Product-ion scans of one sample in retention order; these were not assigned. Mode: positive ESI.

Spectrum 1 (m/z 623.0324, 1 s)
```
540.006 100,
623.034 98,
477.988 38,
558.016 35,
475.996 25,
455.987 23,
393.972 18,
413.976 15,
415.973 13,
331.952 13,
541.008 12,
351.956 10,
289.941 8,
457.977 6,
291.941 6,
478.982 5,
329.954 5,
333.952 4,
204.973 4,
557.932 4,
290.928 4,
353.951 4
```

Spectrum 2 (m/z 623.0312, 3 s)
```
623.031 100,
540.005 100,
477.988 40,
558.017 32,
393.970 26,
475.992 23,
455.988 21,
413.975 14,
415.972 13,
331.955 13,
351.960 11,
541.010 10,
289.945 7,
329.957 5,
395.965 5,
478.983 5,
353.954 5,
287.946 5,
373.967 4,
457.980 4,
333.946 4,
311.952 4
```

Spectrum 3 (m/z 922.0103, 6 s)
```
922.018 100,
301.134 8,
677.892 3,
677.987 3
```

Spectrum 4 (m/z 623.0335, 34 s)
```
623.033 100,
540.006 84,
477.992 36,
558.015 29,
393.971 23,
413.978 22,
475.989 20,
455.981 17,
415.975 16,
541.006 10,
289.944 10,
351.960 9,
290.927 8,
331.951 7,
559.021 6,
478.994 6,
353.948 5,
416.961 5,
395.965 5,
413.932 5,
373.964 4,
245.938 4,
457.973 4,
287.943 4,
411.989 4,
125.991 4,
204.976 4,
391.978 4,
291.938 4,
309.931 4
```

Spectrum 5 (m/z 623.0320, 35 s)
```
540.007 100,
623.031 93,
477.985 40,
558.015 30,
475.992 21,
455.984 21,
393.965 19,
413.972 18,
331.952 17,
540.996 13,
351.959 12,
415.958 10,
289.946 9,
329.960 7,
287.950 6,
290.928 6,
494.011 6,
457.991 6,
309.954 5,
245.935 5,
333.949 5,
476.994 5,
373.961 5,
478.983 5,
353.953 4,
291.931 4,
352.947 4
```

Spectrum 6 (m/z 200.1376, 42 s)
```
114.065 100,
128.034 51,
136.075 42,
100.077 18,
154.086 12,
115.067 10,
138.093 9,
116.074 9,
139.092 9,
110.098 8,
155.086 8,
198.096 8,
114.025 8,
182.084 8,
109.074 7,
198.132 7,
126.016 7,
156.085 7,
118.088 6,
181.135 6,
112.074 6,
127.022 6,
95.053 6,
112.987 5,
153.136 5,
170.087 5,
106.068 5,
108.083 5,
117.060 5,
157.070 5,
108.055 4,
125.109 4,
140.052 4,
109.047 4
```

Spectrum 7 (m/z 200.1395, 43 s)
```
114.067 100,
128.035 56,
136.076 28,
154.087 16,
127.023 14,
157.100 11,
156.074 8,
100.075 8,
137.077 8,
166.049 7,
129.035 7,
137.039 6,
115.070 6,
182.070 6,
198.126 6,
140.073 5,
116.072 5,
160.091 5,
114.100 5,
97.041 5,
155.081 5,
155.115 4,
109.068 4,
122.061 4,
138.096 4,
184.100 4
```

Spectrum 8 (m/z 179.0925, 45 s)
```
179.094 100,
161.081 70,
134.068 21,
151.093 14,
163.086 13,
107.057 12,
150.067 12,
163.128 11,
108.060 10,
132.055 10,
137.067 9,
136.071 9,
133.071 8,
177.101 8,
177.143 8,
109.081 7,
95.055 6,
162.076 6,
152.047 6,
120.054 6,
154.047 6,
134.101 6,
144.033 5,
155.089 5,
113.057 5,
149.089 5,
119.051 5,
159.094 5,
130.078 5
```

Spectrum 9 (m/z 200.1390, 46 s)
```
114.066 100,
128.035 39,
136.074 28,
182.081 12,
115.064 9,
154.084 7,
99.042 6,
138.091 6,
100.074 5,
127.022 5,
153.145 5
```

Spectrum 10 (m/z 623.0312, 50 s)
```
540.007 100,
623.032 92,
477.991 41,
558.017 35,
475.997 26,
393.972 25,
455.990 22,
413.974 18,
331.952 17,
415.972 14,
541.006 12,
351.960 10,
289.943 7,
457.984 6,
478.994 6,
204.976 6,
395.967 6,
309.949 6,
333.945 6,
125.990 6,
247.930 6,
291.936 5,
290.925 5,
287.943 5,
373.963 5,
559.029 5,
353.954 4,
352.949 4,
269.936 4
```

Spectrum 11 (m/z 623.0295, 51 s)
```
540.006 100,
623.032 80,
477.990 42,
558.016 30,
475.995 25,
393.972 21,
455.986 21,
415.974 16,
413.979 13,
541.011 13,
331.953 13,
351.960 11,
125.992 7,
289.944 7,
329.958 6,
457.980 5,
478.983 5,
333.942 5,
349.957 5,
290.926 5,
287.951 4,
204.972 4
```

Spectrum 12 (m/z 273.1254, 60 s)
```
273.122 100,
180.066 23,
214.111 13,
208.059 12,
227.121 6,
215.086 6,
103.053 4,
181.066 4,
227.096 4,
134.055 4,
213.096 4,
271.161 4,
255.108 4,
114.058 4,
140.074 3,
154.087 3,
216.121 3,
171.029 3,
185.060 3,
199.121 3,
127.070 3,
169.103 3,
184.096 3,
193.075 3,
201.082 3,
116.109 3,
157.063 3,
149.084 3,
226.119 3,
121.020 2,
124.076 2,
177.094 2,
203.091 2,
209.138 2,
231.086 2,
96.062 2
```

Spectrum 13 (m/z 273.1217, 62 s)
```
273.121 100,
180.068 25,
214.109 10,
227.109 7,
186.086 6,
208.060 6,
123.056 5,
131.048 4,
215.109 4,
208.036 3,
229.118 3,
187.086 3,
140.073 3,
232.081 3,
152.077 3,
124.039 3,
164.068 3,
231.078 2,
189.073 2,
211.019 2,
271.146 2,
124.104 2,
138.047 2,
181.065 2,
158.089 2,
228.089 2,
174.092 2,
209.070 2,
216.091 2,
160.071 2,
193.134 2,
183.069 2,
215.080 2,
182.081 2,
107.054 2,
138.077 2
```

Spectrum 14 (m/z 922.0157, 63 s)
```
922.011 100,
244.064 5,
434.116 5,
253.128 4,
349.041 4
```

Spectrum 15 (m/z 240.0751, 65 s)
```
240.077 100,
197.106 42,
184.098 24,
107.051 21,
155.109 20,
154.074 19,
130.066 18,
196.092 18,
124.074 18,
163.052 18,
195.118 17,
221.173 17,
194.098 16,
137.103 14,
193.138 14,
162.097 14,
163.094 14,
151.115 13,
205.067 13,
162.058 13,
164.027 13,
179.110 13,
132.082 12,
138.093 12,
197.062 12,
197.170 12,
116.048 12,
182.134 12,
150.056 11,
169.076 11,
125.004 11,
222.089 11,
182.084 11,
195.170 11,
109.040 11,
215.033 10
```

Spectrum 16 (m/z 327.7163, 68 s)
```
226.154 100,
129.102 69,
186.125 25,
227.154 15,
233.036 11,
311.242 7,
242.182 7,
283.111 6,
259.219 6,
321.224 6,
226.113 6,
270.171 6,
313.107 5,
299.155 5,
150.054 5,
229.094 5,
140.084 5,
170.096 5,
114.052 5,
281.125 5,
234.064 5,
226.077 4,
250.148 4,
130.068 4,
141.105 4,
215.084 4,
279.126 4,
130.100 4
```

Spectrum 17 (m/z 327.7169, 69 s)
```
129.102 100,
226.153 96,
186.125 28,
114.055 16,
130.102 14,
270.187 13,
227.156 13,
311.241 10,
259.186 10,
153.061 10,
312.232 8,
309.116 8,
266.147 8,
171.076 7,
233.038 6,
281.161 6,
111.090 6,
299.160 6,
115.089 6,
236.154 5,
152.136 5,
197.165 5,
237.125 5,
150.076 5,
282.183 5,
251.048 5,
294.226 5,
321.228 5,
228.089 5,
176.076 5,
226.069 5,
240.178 5,
271.168 5,
224.170 5,
263.101 5,
251.023 4
```

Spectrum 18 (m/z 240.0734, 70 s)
```
240.076 100,
184.099 22,
197.112 15,
224.126 10,
150.097 9,
185.100 9,
163.126 8,
137.109 8,
222.098 8,
144.090 8,
132.044 8,
165.144 8,
107.047 7,
122.081 7,
136.073 7,
105.036 7,
178.132 7,
150.053 7,
123.057 7,
194.083 7,
130.048 6,
154.049 6,
176.101 6,
238.138 6,
127.012 6,
110.068 6,
121.031 5,
148.072 5,
194.104 5,
106.037 5,
121.098 5,
187.100 5,
125.015 5,
195.153 5,
222.143 5,
120.085 5
```

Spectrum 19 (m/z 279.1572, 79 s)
```
149.024 100,
246.084 21,
136.074 20,
218.094 17,
233.132 14,
120.082 13,
234.140 10,
232.148 10,
188.110 10,
121.032 9,
242.125 8,
189.062 8,
231.151 8,
258.023 8,
117.052 7,
180.038 7,
234.930 7,
167.116 7,
202.100 7,
207.098 7,
122.056 7,
191.084 7,
193.991 7,
269.104 7,
135.085 6,
230.113 6,
277.154 6,
153.093 6,
150.029 6,
154.003 6,
204.920 6,
215.067 6,
237.005 6,
187.062 6,
196.122 6,
150.130 6
```

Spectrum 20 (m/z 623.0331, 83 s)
```
540.006 100,
623.031 92,
477.989 39,
558.016 33,
393.969 24,
475.993 24,
455.985 21,
413.978 18,
331.955 15,
415.971 14,
541.009 12,
351.959 10,
289.945 7,
457.979 7,
478.986 7,
373.961 6,
290.922 5,
353.955 5,
395.965 5,
391.971 5,
287.944 5,
559.015 4,
477.000 4,
204.973 4
```

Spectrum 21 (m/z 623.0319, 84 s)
```
540.005 100,
623.032 94,
477.988 46,
558.015 32,
393.969 25,
475.995 24,
455.985 24,
413.976 16,
415.968 15,
541.007 15,
331.953 14,
351.960 11,
289.944 8,
478.987 6,
353.957 6,
373.964 6,
329.958 6,
457.983 6,
333.950 5,
125.991 5,
290.926 5,
496.001 4,
395.966 4,
269.935 4,
287.948 4,
352.942 4
```

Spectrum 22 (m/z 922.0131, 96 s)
```
922.021 100,
363.097 4,
610.087 4,
789.992 3,
240.044 3,
293.068 3,
197.082 3,
347.133 3,
307.110 3
```

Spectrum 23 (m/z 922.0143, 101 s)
```
922.015 100,
197.091 13,
677.981 6,
224.026 4,
259.105 4,
789.993 4,
271.055 4,
311.071 4
```

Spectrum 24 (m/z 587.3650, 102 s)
```
413.264 100,
197.090 26,
301.129 20,
414.268 15,
413.214 11,
154.084 10,
384.121 8,
558.033 7,
250.086 7,
414.192 7,
171.001 6,
149.027 6,
272.043 6,
413.159 6,
130.049 6,
215.067 5,
348.106 5,
219.083 5,
247.017 5,
302.148 5,
384.156 5,
429.091 5,
318.099 5,
259.077 4,
487.123 4
```

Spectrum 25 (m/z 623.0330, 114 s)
```
623.033 100,
540.005 99,
477.989 46,
558.017 41,
475.992 27,
393.972 26,
455.986 24,
413.973 19,
541.010 17,
415.971 16,
351.961 12,
331.954 11,
289.943 7,
353.952 7,
478.992 7,
333.949 6,
457.976 6,
291.934 5,
269.935 5,
287.950 5,
373.963 5,
395.961 5,
125.991 4,
309.954 4,
391.977 4,
414.959 4,
559.026 4
```

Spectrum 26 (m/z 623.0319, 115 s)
```
623.028 100,
540.005 98,
477.987 40,
558.013 39,
475.996 28,
393.968 25,
455.988 24,
415.972 19,
413.977 19,
331.950 17,
351.961 12,
541.014 12,
289.945 9,
373.964 7,
353.955 6,
274.933 6,
204.976 6,
457.981 5,
309.949 5,
395.969 5,
478.988 5,
291.938 5,
125.991 5,
559.020 5,
287.946 5,
269.938 5,
352.945 5,
391.971 4,
311.945 4,
333.949 4
```

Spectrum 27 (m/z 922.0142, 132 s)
```
922.006 100,
294.924 3,
257.124 3,
406.073 3,
446.118 3,
258.055 3,
222.080 3
```

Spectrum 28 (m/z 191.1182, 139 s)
```
191.120 100,
175.087 70,
176.095 30,
173.094 20,
144.043 15,
147.058 14,
130.062 12,
175.061 9,
146.094 8,
128.042 8,
174.109 7,
149.100 7,
135.040 6,
158.082 6,
186.967 6,
116.976 5,
149.068 5,
150.081 5,
180.054 5,
162.115 5,
125.074 5,
148.051 5,
109.054 5,
131.069 5,
176.069 5,
184.053 4,
150.108 4,
162.085 4
```

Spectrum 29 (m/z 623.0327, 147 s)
```
540.005 100,
623.030 98,
477.988 42,
558.017 37,
455.987 24,
475.991 24,
413.978 23,
393.969 20,
415.976 17,
541.012 16,
331.954 13,
351.959 12,
457.983 9,
289.941 8,
373.960 6,
478.989 6,
290.922 6,
329.960 6,
333.948 5,
395.967 5,
353.952 5,
354.940 5,
269.936 4,
287.949 4,
247.931 4,
391.977 4,
476.992 4
```

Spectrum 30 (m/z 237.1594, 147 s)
```
237.160 100,
123.092 50,
194.099 12,
211.120 11,
168.076 9,
182.092 7,
210.087 6,
181.090 5,
135.089 4,
143.077 4,
167.069 4,
180.068 3,
124.094 3,
155.072 3,
221.104 3,
193.098 3,
103.055 3,
235.149 2,
195.059 2,
149.110 2,
193.083 2,
149.085 2,
95.063 2,
132.049 2
```

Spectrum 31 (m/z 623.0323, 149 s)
```
623.032 100,
540.007 98,
477.986 37,
558.017 31,
475.995 25,
393.970 19,
455.986 18,
415.970 16,
413.975 14,
331.951 13,
541.009 12,
351.960 9,
395.966 7,
457.979 7,
290.929 6,
478.988 5,
289.947 5,
329.957 5,
269.935 5,
373.967 5,
292.918 4,
204.973 4
```

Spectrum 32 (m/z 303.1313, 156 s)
```
303.130 100,
227.118 71,
272.113 52,
213.099 48,
271.109 35,
214.086 32,
257.130 30,
199.089 29,
215.084 28,
301.157 20,
288.123 18,
243.101 18,
259.144 17,
202.102 17,
218.114 17,
213.141 17,
228.118 16,
229.097 16,
200.109 16,
186.085 14,
144.105 13,
201.097 13,
209.106 12,
260.116 12,
287.099 12,
187.089 12,
202.080 12,
273.112 12,
136.053 11,
241.145 10,
242.089 10,
212.097 10,
157.076 10,
269.045 10,
301.108 9,
301.059 9
```

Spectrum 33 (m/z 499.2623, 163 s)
```
129.102 100,
185.165 86,
221.129 35,
120.082 32,
216.102 28,
203.068 27,
157.061 24,
182.124 21,
267.132 20,
266.147 19,
185.129 19,
165.100 15,
244.131 15,
216.080 14,
249.119 14,
173.128 14,
316.153 14,
217.081 14,
315.158 13,
130.108 13,
175.073 13,
228.169 13,
447.138 12,
213.163 12,
222.131 12,
186.112 11,
186.167 10,
185.061 10,
166.083 9,
138.063 9,
231.147 9,
347.121 9,
327.168 9,
167.086 9,
203.121 9,
300.109 9
```

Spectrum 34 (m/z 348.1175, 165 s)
```
226.082 100,
241.096 94,
287.103 78,
208.061 61,
269.092 53,
240.099 52,
301.122 51,
319.129 43,
260.115 40,
256.100 39,
268.095 39,
164.068 38,
198.095 38,
284.090 38,
242.095 36,
283.107 35,
182.081 33,
227.083 32,
199.090 32,
212.108 29,
258.112 26,
138.049 25,
255.116 24,
229.090 22,
259.108 21,
228.093 21,
162.056 20,
257.098 18,
238.089 17,
286.110 17,
224.077 17,
311.099 16,
288.106 16,
214.080 16,
302.113 16,
209.064 15
```

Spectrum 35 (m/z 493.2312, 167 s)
```
261.089 100,
298.177 40,
233.150 28,
197.093 28,
270.141 25,
169.091 22,
215.130 21,
149.022 21,
173.093 16,
345.143 16,
411.223 16,
221.094 15,
233.122 15,
114.055 14,
138.045 14,
158.117 13,
243.125 13,
252.132 12,
157.097 12,
139.051 12,
403.069 12,
124.075 11,
249.081 11,
136.069 11,
221.063 11,
271.120 11,
225.114 11,
262.063 11,
299.170 11,
347.118 11,
365.226 11,
201.092 11,
155.074 10,
226.107 10,
112.077 10,
334.134 10
```

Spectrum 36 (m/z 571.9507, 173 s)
```
185.165 100,
237.087 70,
146.058 56,
129.102 46,
213.155 30,
203.064 27,
175.086 23,
221.129 15,
186.163 15,
238.093 15,
245.079 14,
226.114 13,
120.080 13,
157.063 12,
244.127 12,
217.075 11,
216.096 11,
158.060 11,
213.122 11,
384.154 11,
219.080 10,
249.122 10,
173.128 10,
323.159 9,
183.085 8,
366.124 8,
186.116 8,
447.144 8,
360.103 7,
212.138 7,
226.170 7,
347.144 7,
355.153 7,
258.151 7,
331.103 6,
265.108 6
```

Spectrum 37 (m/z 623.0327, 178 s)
```
623.032 100,
540.006 100,
477.989 43,
558.018 34,
475.994 24,
455.987 22,
393.968 21,
413.976 17,
415.972 13,
541.005 13,
331.950 11,
289.944 10,
351.961 9,
457.978 7,
478.988 6,
291.938 6,
329.958 6,
373.963 5,
204.976 5,
125.992 5,
353.961 5,
287.944 5,
269.936 5,
395.954 4,
411.985 4,
352.936 4,
290.923 4,
245.938 4,
391.980 4
```

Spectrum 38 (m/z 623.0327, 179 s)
```
540.008 100,
623.034 85,
477.988 41,
558.020 32,
455.989 28,
475.991 23,
393.970 23,
415.974 15,
413.978 15,
351.958 13,
331.953 11,
541.011 11,
289.945 8,
373.970 6,
333.946 6,
457.977 6,
125.991 6,
329.957 5,
290.933 5,
291.942 5,
478.981 5,
353.963 5,
287.946 5,
311.950 5,
269.936 5,
559.019 4,
395.964 4,
352.944 4
```

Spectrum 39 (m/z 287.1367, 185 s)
```
211.123 100,
285.159 96,
287.137 85,
255.114 60,
183.096 53,
256.118 48,
197.108 27,
158.056 24,
209.100 22,
198.093 22,
227.119 20,
241.127 20,
243.151 19,
194.100 19,
272.114 18,
202.125 18,
137.107 16,
213.106 13,
243.115 12,
195.076 12,
240.117 11,
160.076 10,
186.094 10,
212.119 10,
228.124 10,
215.024 9,
182.086 9,
257.126 9,
210.114 9,
227.089 8,
174.106 8,
199.126 8,
226.118 8,
239.166 8,
167.074 8,
185.107 7
```

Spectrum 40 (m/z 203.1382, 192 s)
```
188.145 100,
189.152 76,
131.048 25,
190.144 22,
105.071 18,
187.081 11,
131.078 10,
155.055 9,
133.064 9,
159.073 9,
159.051 9,
176.105 9,
137.048 8,
161.124 8,
107.077 8,
188.045 8,
132.089 8,
148.076 8,
193.038 7,
193.112 7
```

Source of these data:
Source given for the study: animalia
Instrument: maXis
Preparation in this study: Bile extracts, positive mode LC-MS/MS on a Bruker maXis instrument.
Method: positive mode LC-MS/MS, maXis
Material: bile
Data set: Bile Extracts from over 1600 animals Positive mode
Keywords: Bile Acids, Animals, Bile Salts
Repository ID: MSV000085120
